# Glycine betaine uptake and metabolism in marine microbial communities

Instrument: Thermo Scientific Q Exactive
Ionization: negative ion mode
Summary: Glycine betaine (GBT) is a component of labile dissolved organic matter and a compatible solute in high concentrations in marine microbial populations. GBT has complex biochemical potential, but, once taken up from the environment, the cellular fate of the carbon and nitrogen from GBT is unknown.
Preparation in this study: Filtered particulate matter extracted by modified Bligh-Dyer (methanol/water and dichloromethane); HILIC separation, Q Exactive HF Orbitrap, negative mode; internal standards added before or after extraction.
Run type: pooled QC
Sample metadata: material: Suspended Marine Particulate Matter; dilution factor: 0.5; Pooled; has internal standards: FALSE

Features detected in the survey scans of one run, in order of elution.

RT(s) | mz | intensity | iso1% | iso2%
783 | 60.9671 | 3.8e5 | - | -
783 | 244.9036 | 2.8e5 | - | -
783 | 227.9157 | 1.8e5 | - | -
783 | 314.8817 | 1.4e5 | - | -
785 | 117.0184 | 1.8e5 | - | -
786 | 111.0190 | 1.6e5 | - | -
786 | 184.0068 | 1.3e5 | - | -
786 | 107.9331 | 8.6e4 | - | -
787 | 247.9121 | 3.1e5 | - | -
788 | 173.0825 | 1.5e5 | - | -
788 | 74.0235 | 1.2e5 | - | -
789 | 188.9540 | 2.8e5 | - | -
789 | 304.9209 | 1.4e5 | - | -
790 | 280.9059 | 3.5e5 | - | -
790 | 138.0664 | 1.7e5 | - | -
790 | 203.9286 | 1.7e5 | - | -
790 | 223.9249 | 1.5e5 | - | -
790 | 177.0777 | 1.4e5 | - | -
791 | 172.0623 | 1.2e5 | - | -
792 | 61.0359 | 2.9e5 | - | -
793 | 211.9175 | 2.0e5 | - | -
793 | 265.9104 | 1.8e5 | - | -
793 | 253.9029 | 2.2e5 | - | -
793 | 87.0077 | 1.6e5 | - | -
793 | 114.0186 | 1.3e5 | - | -
794 | 91.0210 | 2.5e5 | - | -
795 | 188.9390 | 1.7e5 | - | -
796 | 289.8976 | 2.5e5 | - | -
796 | 346.8780 | 2.1e5 | - | -
796 | 222.9299 | 1.3e5 | - | -
798 | 238.9488 | 2.3e5 | - | -
798 | 327.8633 | 1.1e5 | - | -
798 | 80.9156 | 9.6e4 | - | -
799 | 319.8750 | 1.2e5 | - | -
800 | 412.8497 | 1.2e5 | - | -
800 | 277.8897 | 9.5e4 | - | -
801 | 337.9067 | 5.8e5 | - | -
801 | 237.1246 | 1.5e5 | - | -
801 | 198.9558 | 1.2e5 | - | -
802 | 60.9571 | 2.2e5 | - | -
